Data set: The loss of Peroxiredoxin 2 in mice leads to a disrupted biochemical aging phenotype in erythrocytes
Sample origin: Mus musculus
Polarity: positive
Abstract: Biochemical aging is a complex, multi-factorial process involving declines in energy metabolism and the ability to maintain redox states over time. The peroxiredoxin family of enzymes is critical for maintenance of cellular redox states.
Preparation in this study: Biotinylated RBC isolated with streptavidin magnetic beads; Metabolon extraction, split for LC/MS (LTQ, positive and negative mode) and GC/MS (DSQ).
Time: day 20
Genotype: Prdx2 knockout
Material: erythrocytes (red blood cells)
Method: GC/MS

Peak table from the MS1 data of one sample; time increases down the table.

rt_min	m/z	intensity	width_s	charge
15.78	145.0	6.2e4	1	-
15.78	95.7	1.7e5	1	-
15.78	251.1	8.6e4	3	-
15.78	339.9	7.4e4	4	-
15.78	134.2	7.0e4	2	-
15.79	266.7	7.5e4	2	-
15.79	204.1	7.0e4	3	-
15.79	164.3	5.9e4	2	-
15.79	72.3	2.1e5	2	-
15.79	431.1	7.6e4	3	-
15.80	146.0	7.4e4	2	-
15.80	415.1	7.7e4	2	1
15.80	285.2	5.8e4	1	1
15.81	328.1	7.0e4	2	-
15.82	179.1	6.3e4	1	-
15.82	194.2	5.7e4	3	-
15.82	311.0	7.6e4	1	-
15.82	283.9	6.0e4	4	-
15.83	97.1	6.7e4	2	-
15.83	340.5	1.2e5	2	-
15.83	357.1	8.0e4	1	1
15.83	221.2	1.6e5	2	-
15.83	135.1	9.9e4	8	-
15.84	146.3	9.6e4	5	-
15.84	325.9	8.5e4	1	-
15.84	179.1	6.0e4	2	-
15.84	72.0	1.2e5	2	-
15.84	118.3	6.9e4	2	-
15.85	327.3	8.6e4	3	-
15.85	59.0	8.4e4	3	1
15.85	253.1	6.6e4	2	-
15.86	294.8	6.2e4	1	-
15.86	134.0	6.1e4	5	-
15.86	204.5	7.8e4	2	-
15.86	96.8	6.3e4	4	-
15.87	149.1	9.0e4	5	-
15.87	87.1	5.7e4	2	-
15.87	189.5	5.7e4	2	-
15.87	310.6	1.7e5	1	-
15.87	312.3	1.6e5	2	-
